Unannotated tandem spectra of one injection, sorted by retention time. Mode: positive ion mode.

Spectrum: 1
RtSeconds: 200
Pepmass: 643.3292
mzs: [224.1075, 229.1547, 271.1337, 286.1361, 287.1477, 296.1489, 302.0930, 329.9927, 337.1958, 387.1873, 418.7626, 512.2206, 526.6578, 557.0786]
intensities: [15, 100, 18, 22, 17, 16, 19, 15, 15, 16, 15, 32, 17, 15]

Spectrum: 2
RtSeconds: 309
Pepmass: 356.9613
mzs: [77.0374, 88.9718, 91.0557, 105.0332, 107.0456, 107.0621, 120.0228, 151.9917, 168.9956, 185.0365, 194.0672, 195.0794, 197.0638, 269.1083]
intensities: [16, 15, 18, 39, 15, 16, 21, 15, 100, 14, 14, 32, 15, 15]

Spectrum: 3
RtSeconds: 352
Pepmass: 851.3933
mzs: [119.0830, 159.0248, 185.0771, 204.0904, 281.1653, 437.1903, 438.1952, 454.0395, 469.1789, 502.8870, 513.0675, 547.1254, 553.2614, 580.2140]
intensities: [11, 11, 11, 15, 13, 100, 21, 11, 12, 12, 13, 17, 11, 12]

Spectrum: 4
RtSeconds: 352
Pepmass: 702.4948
mzs: [164.9182, 184.0709, 191.1567, 260.8475, 271.1992, 288.2888, 289.2932, 305.0680, 322.2534, 340.2909, 420.2690, 437.1919, 451.8143, 492.8852]
intensities: [11, 12, 11, 8, 8, 100, 25, 8, 8, 9, 8, 23, 8, 8]

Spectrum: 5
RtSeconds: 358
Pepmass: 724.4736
mzs: [214.1419, 288.2901, 393.2203, 409.1775, 415.1501, 423.0937, 424.1942, 437.1940, 438.1998, 445.1714, 483.1980, 522.1694, 603.0633, 609.1070]
intensities: [9, 9, 10, 11, 9, 9, 9, 100, 38, 9, 9, 10, 9, 10]

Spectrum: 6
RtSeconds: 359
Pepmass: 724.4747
mzs: [237.1165, 288.2926, 303.2236, 310.1474, 361.2709, 407.0770, 435.1665, 437.1941, 437.3420, 437.4501, 438.1985, 439.1974, 442.8240, 673.4481]
intensities: [11, 11, 17, 10, 10, 10, 11, 100, 12, 10, 27, 17, 12, 12]

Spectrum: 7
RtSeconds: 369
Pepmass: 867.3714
mzs: [437.1916, 453.1199, 453.1687, 454.1699, 454.2311, 455.1687]
intensities: [5, 3, 100, 35, 4, 20]

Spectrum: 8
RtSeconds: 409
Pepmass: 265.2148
mzs: [72.0574, 95.0905, 96.0485, 98.9838, 145.1030, 150.0946, 150.9579, 163.0711, 164.1364, 191.1458, 206.1545, 207.1146, 207.1747, 226.2493]
intensities: [11, 16, 11, 100, 12, 14, 11, 11, 12, 11, 13, 14, 12, 12]

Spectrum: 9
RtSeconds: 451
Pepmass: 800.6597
mzs: [126.0523, 183.9004, 184.0726, 185.0768, 264.2669, 265.2753, 425.4244, 602.5833, 603.5882, 620.5890, 621.6027, 662.6097, 782.6321, 783.6586]
intensities: [9, 6, 100, 8, 23, 10, 5, 18, 7, 11, 8, 6, 6, 5]

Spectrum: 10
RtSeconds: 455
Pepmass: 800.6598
mzs: [56.9710, 95.0846, 155.8646, 183.9700, 184.0731, 184.1129, 264.2693, 265.2718, 591.5849, 602.5787, 603.5878, 620.5944, 621.5930, 783.6535]
intensities: [6, 5, 5, 5, 100, 5, 28, 6, 6, 10, 7, 16, 7, 6]

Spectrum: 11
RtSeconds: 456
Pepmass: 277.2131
mzs: [79.0535, 121.0287, 123.0374, 130.0741, 133.0999, 140.9170, 149.0234, 150.0278, 167.0294, 167.0628, 205.1142, 219.0569, 233.0148, 257.0796]
intensities: [5, 10, 4, 5, 5, 4, 100, 10, 4, 5, 5, 4, 4, 5]

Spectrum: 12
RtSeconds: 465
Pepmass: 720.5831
mzs: [184.0733, 185.0746, 321.2376, 344.2260, 376.2802, 376.3214, 377.2613, 393.2521, 412.2313, 421.2306, 577.5187, 578.5245, 605.5450, 720.5900]
intensities: [100, 16, 6, 6, 5, 7, 8, 6, 5, 6, 10, 10, 8, 5]

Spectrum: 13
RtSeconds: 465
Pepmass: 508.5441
mzs: [84.0433, 86.0967, 105.1131, 152.1154, 198.0866, 239.0491, 254.2856, 256.2723, 270.3293, 284.2886, 321.2321, 323.7112, 492.5444, 508.5457]
intensities: [12, 10, 10, 10, 9, 10, 12, 10, 10, 18, 13, 10, 15, 100]

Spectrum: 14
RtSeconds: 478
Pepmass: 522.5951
mzs: [94.0641, 110.0613, 110.0800, 118.0866, 133.0829, 140.0924, 216.8297, 235.1590, 240.0400, 265.2453, 291.2337, 327.1996, 335.2608, 522.5972]
intensities: [16, 16, 16, 18, 19, 17, 16, 17, 16, 18, 17, 24, 16, 100]

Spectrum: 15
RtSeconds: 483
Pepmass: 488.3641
mzs: [142.9372, 166.1340, 177.1142, 238.1617, 265.1804, 283.2927, 287.3218, 293.2009, 304.2598, 331.1494, 362.3112, 441.2798, 445.3437, 488.3611]
intensities: [25, 22, 22, 21, 32, 27, 22, 23, 20, 20, 20, 23, 21, 100]

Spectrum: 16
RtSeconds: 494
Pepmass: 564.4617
mzs: [145.0791, 166.1059, 184.0742, 253.2186, 264.2677, 270.2784, 271.2816, 281.1356, 321.2043, 341.2012, 393.0867, 397.2753, 426.2565, 564.4553]
intensities: [14, 14, 23, 14, 15, 45, 24, 14, 25, 16, 15, 16, 15, 100]

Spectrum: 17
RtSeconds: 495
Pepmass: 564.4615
mzs: [156.0757, 184.0807, 205.0800, 207.1261, 226.1328, 270.2784, 271.2778, 278.2168, 286.3082, 288.2919, 321.2043, 322.2094, 322.3500, 564.4651]
intensities: [14, 14, 16, 14, 15, 71, 30, 14, 22, 17, 40, 14, 14, 100]

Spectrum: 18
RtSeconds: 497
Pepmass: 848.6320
mzs: [133.0888, 147.0059, 184.0728, 185.0767, 204.0894, 329.3078, 415.2807, 494.5648, 591.5427, 648.6352, 661.6141, 684.6351, 684.6703, 848.6386]
intensities: [10, 7, 100, 17, 12, 6, 6, 7, 7, 7, 16, 9, 7, 10]

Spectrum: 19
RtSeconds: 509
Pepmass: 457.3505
mzs: [86.0948, 97.0094, 98.0955, 116.0720, 116.1041, 118.0830, 132.0996, 134.0970, 174.1505, 325.3041, 326.3124, 409.3628, 454.4939, 457.3502]
intensities: [4, 6, 7, 5, 5, 7, 5, 5, 9, 12, 5, 5, 11, 100]

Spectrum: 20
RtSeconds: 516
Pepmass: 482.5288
mzs: [97.0994, 124.9385, 136.0862, 164.1796, 198.1480, 208.1284, 254.2757, 254.3056, 265.2708, 286.3082, 408.3977, 464.5159, 480.5562, 482.5266]
intensities: [12, 16, 12, 14, 11, 15, 25, 13, 12, 12, 12, 19, 17, 100]

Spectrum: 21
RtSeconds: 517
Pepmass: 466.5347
mzs: [149.1389, 159.1177, 165.1642, 171.1415, 220.0669, 265.1380, 273.0682, 293.2108, 369.8909, 390.1362, 418.3029, 421.2964, 448.3477, 466.5362]
intensities: [14, 13, 16, 11, 15, 13, 14, 13, 12, 13, 11, 14, 12, 100]

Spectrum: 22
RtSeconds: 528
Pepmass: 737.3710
mzs: [99.0544, 118.0831, 124.9973, 184.0733, 185.0768, 185.1341, 261.1914, 311.2903, 495.5789, 551.5066, 581.2302, 599.5021, 734.5771, 735.5217]
intensities: [4, 4, 7, 100, 8, 5, 4, 5, 4, 5, 6, 6, 7, 26]

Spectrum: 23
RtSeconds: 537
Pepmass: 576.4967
mzs: [58.0050, 86.0948, 184.0733, 189.1258, 219.1734, 298.3108, 299.3156, 301.0748, 308.2324, 316.3279, 368.1347, 401.2750, 574.6020, 576.4973]
intensities: [15, 16, 49, 15, 100, 93, 22, 15, 16, 16, 15, 16, 22, 72]

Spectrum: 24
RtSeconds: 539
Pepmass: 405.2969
mzs: [96.0757, 107.0868, 125.0001, 134.1061, 150.0872, 161.1273, 182.0810, 184.0751, 190.9149, 221.1593, 264.2673, 349.3079, 387.3557, 403.2389]
intensities: [46, 53, 68, 59, 54, 49, 66, 100, 67, 47, 64, 54, 50, 49]

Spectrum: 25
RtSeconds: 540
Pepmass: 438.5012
mzs: [67.9743, 107.0848, 121.1023, 123.0482, 126.0765, 140.0658, 147.0995, 156.0731, 161.1399, 225.1681, 277.1301, 326.2838, 381.2238, 438.5023]
intensities: [13, 20, 11, 11, 11, 11, 14, 13, 11, 13, 14, 13, 11, 100]

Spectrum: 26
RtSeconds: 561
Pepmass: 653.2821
mzs: [147.1189, 197.0065, 242.2560, 273.0257, 286.3118, 311.1357, 329.0957, 352.9978, 377.3026, 409.0586, 541.1542, 597.2208, 598.2224, 653.2831]
intensities: [16, 17, 15, 20, 17, 15, 17, 18, 19, 64, 41, 100, 29, 78]

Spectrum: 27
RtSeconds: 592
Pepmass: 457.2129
mzs: [142.0650, 168.0825, 197.0890, 219.0927, 226.2520, 230.2508, 246.1028, 247.1071, 248.1096, 337.1426, 390.3794, 454.4969, 455.5053, 457.2135]
intensities: [8, 6, 5, 8, 5, 6, 100, 24, 7, 5, 5, 21, 12, 6]

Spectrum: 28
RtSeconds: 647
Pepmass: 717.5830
mzs: [184.0725, 185.0753, 252.2678, 264.2681, 495.2707, 507.4905, 518.4915, 519.4951, 536.5019, 537.5071, 551.3254, 577.5261, 607.3900, 698.5538]
intensities: [100, 11, 13, 45, 11, 10, 21, 12, 22, 9, 13, 13, 9, 9]

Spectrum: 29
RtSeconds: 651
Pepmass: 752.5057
mzs: [146.9819, 184.0733, 186.0827, 286.3221, 495.2638, 551.3271, 607.3935, 663.4516, 664.4517, 709.3821, 710.3799, 711.3798, 712.3802, 713.3914]
intensities: [15, 100, 21, 13, 16, 69, 56, 82, 22, 53, 35, 52, 25, 15]

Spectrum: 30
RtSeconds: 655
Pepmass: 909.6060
mzs: [124.0866, 125.0873, 192.0838, 243.1214, 246.1478, 247.1660, 248.1126, 248.1681, 249.1393, 249.1733, 268.0029, 282.2726, 738.5312, 810.6821]
intensities: [24, 16, 10, 12, 15, 100, 11, 18, 13, 13, 17, 10, 10, 11]

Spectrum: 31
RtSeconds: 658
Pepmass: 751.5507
mzs: [86.0940, 184.0723, 185.0759, 392.2911, 551.3283, 552.3441, 607.3962, 608.3917, 663.4532, 709.3796, 710.3809, 711.3818, 712.3843, 749.4649]
intensities: [12, 75, 14, 15, 16, 12, 15, 16, 23, 100, 60, 56, 27, 11]

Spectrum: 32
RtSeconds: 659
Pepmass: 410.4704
mzs: [81.0704, 107.0806, 109.0644, 143.0819, 147.0803, 149.0225, 173.1081, 177.1617, 204.0904, 216.1362, 245.1481, 380.8746, 408.4259, 410.4727]
intensities: [13, 13, 15, 14, 15, 20, 14, 15, 13, 14, 14, 15, 16, 100]

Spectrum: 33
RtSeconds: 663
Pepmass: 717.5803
mzs: [184.0739, 185.0734, 247.2431, 252.2728, 264.2666, 265.2697, 313.2661, 507.4945, 518.4988, 575.5093, 577.5147, 578.5188, 579.5301, 663.4765]
intensities: [100, 10, 7, 8, 23, 7, 7, 7, 11, 8, 29, 14, 16, 7]

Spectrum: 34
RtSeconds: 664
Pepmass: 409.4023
mzs: [79.0499, 97.0582, 101.0744, 109.1204, 116.0504, 150.0287, 184.0721, 214.2493, 215.0911, 217.1982, 347.3542, 363.3899, 407.2535, 407.3457]
intensities: [50, 60, 48, 57, 45, 57, 51, 100, 52, 49, 50, 52, 54, 47]

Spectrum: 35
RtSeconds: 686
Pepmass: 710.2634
mzs: [168.1024, 466.5308, 482.5616, 551.3391, 651.2092, 653.2053, 667.2368, 667.5607, 668.2399, 669.2368, 670.2431, 685.2391, 708.2678, 708.6593]
intensities: [12, 12, 11, 23, 17, 20, 96, 12, 41, 100, 31, 14, 19, 11]

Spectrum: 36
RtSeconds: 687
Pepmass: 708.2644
mzs: [132.1040, 147.0783, 184.0731, 664.4588, 667.2328, 668.2480, 669.2369, 670.2395, 705.5939, 705.6425, 705.8206, 706.4724, 706.4818, 708.2628]
intensities: [23, 13, 42, 13, 100, 30, 21, 23, 18, 11, 11, 20, 13, 40]

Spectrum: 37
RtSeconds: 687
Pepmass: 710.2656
mzs: [101.0648, 184.0735, 264.2682, 454.4993, 551.3306, 607.3865, 636.0590, 652.2057, 667.2352, 668.2520, 669.2361, 670.2343, 671.2224, 708.2720]
intensities: [30, 25, 33, 23, 24, 30, 25, 22, 100, 55, 78, 22, 23, 22]

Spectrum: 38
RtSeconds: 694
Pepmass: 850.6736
mzs: [153.1272, 175.1304, 184.0710, 186.1253, 283.2693, 355.0739, 377.2139, 490.3294, 670.6133, 711.5902, 762.6146, 795.5925, 806.6593, 850.6753]
intensities: [5, 6, 11, 6, 7, 8, 6, 6, 6, 7, 6, 7, 6, 100]

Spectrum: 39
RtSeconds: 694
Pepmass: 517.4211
mzs: [221.2276, 247.1192, 266.2618, 268.3003, 301.1473, 417.3283, 458.4046, 471.4319, 473.3987, 474.4037, 514.5455, 515.3766, 515.4462, 515.5339]
intensities: [28, 26, 31, 29, 27, 33, 36, 27, 28, 31, 39, 33, 100, 49]

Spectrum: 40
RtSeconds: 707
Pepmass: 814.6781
mzs: [86.0950, 184.0743, 185.0779, 207.9972, 264.2690, 282.2781, 370.3645, 604.6038, 616.5976, 634.6133, 635.6191, 638.6096, 796.6619, 797.6823]
intensities: [7, 100, 10, 8, 11, 6, 10, 12, 13, 10, 12, 16, 9, 7]

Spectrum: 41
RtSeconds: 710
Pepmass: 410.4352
mzs: [98.0930, 132.1062, 137.1385, 160.1119, 182.1866, 202.1439, 252.2710, 280.2980, 281.3022, 294.3133, 311.8263, 312.3252, 347.2969, 408.4317]
intensities: [63, 64, 69, 63, 77, 66, 65, 95, 66, 66, 82, 100, 64, 76]

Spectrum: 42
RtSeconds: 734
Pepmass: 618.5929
mzs: [109.0768, 239.1545, 252.2669, 264.0837, 264.2663, 282.2842, 295.1848, 333.0725, 356.0907, 521.2190, 521.2499, 615.4401, 616.5753, 618.5968]
intensities: [17, 15, 22, 14, 46, 22, 15, 20, 14, 33, 26, 20, 16, 100]

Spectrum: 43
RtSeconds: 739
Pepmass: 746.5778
mzs: [81.0667, 117.0546, 184.0735, 204.0872, 304.2695, 335.2581, 339.6855, 482.5222, 494.5495, 605.5421, 606.5513, 743.6157, 743.7213, 744.8333]
intensities: [9, 8, 100, 8, 9, 10, 9, 11, 10, 28, 10, 9, 10, 13]

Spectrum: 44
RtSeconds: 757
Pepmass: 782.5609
mzs: [104.1086, 111.1167, 146.9814, 184.0729, 233.1966, 273.2457, 339.2832, 494.5547, 577.5110, 597.4903, 599.5001, 643.5331, 683.5936, 782.5707]
intensities: [18, 15, 31, 100, 11, 12, 16, 13, 12, 13, 13, 17, 13, 18]

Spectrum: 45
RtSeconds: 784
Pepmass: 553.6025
mzs: [230.1654, 270.2765, 281.2459, 282.3150, 298.3070, 311.2931, 492.5608, 508.5468, 509.5527, 510.5511, 534.5590, 550.6312, 551.6335, 553.6067]
intensities: [8, 17, 12, 15, 12, 11, 11, 100, 50, 25, 9, 25, 24, 9]

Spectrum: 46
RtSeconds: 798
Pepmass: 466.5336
mzs: [86.0948, 109.1496, 131.0620, 184.0740, 195.0736, 225.0995, 230.1483, 242.2714, 253.0380, 278.0177, 291.0670, 343.1570, 352.3909, 466.5337]
intensities: [12, 11, 11, 36, 14, 13, 15, 11, 11, 12, 12, 11, 11, 100]

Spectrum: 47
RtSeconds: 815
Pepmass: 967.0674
mzs: [160.9634, 309.9482, 310.9078, 323.9543, 451.1513, 745.4206, 779.9037, 786.0889, 825.7798, 856.2039, 922.0139, 923.0013, 923.0977, 934.4352]
intensities: [10, 9, 10, 10, 9, 10, 9, 9, 10, 9, 100, 26, 10, 10]

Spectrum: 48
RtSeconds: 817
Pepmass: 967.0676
mzs: [124.1157, 147.0779, 199.0894, 677.9491, 753.3763, 759.2694, 762.2520, 770.5781, 828.6672, 895.1243, 917.5471, 922.0078, 923.0015, 924.0093]
intensities: [12, 10, 10, 10, 9, 11, 10, 10, 10, 12, 11, 100, 32, 15]

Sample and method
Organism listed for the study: Pseudomonas aeruginosa group
Mass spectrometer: maXis
Setting: pH 7.5
Health: cystic fibrosis
Material: sputum culture in artificial CF medium
Project: WinCF pH Experiments
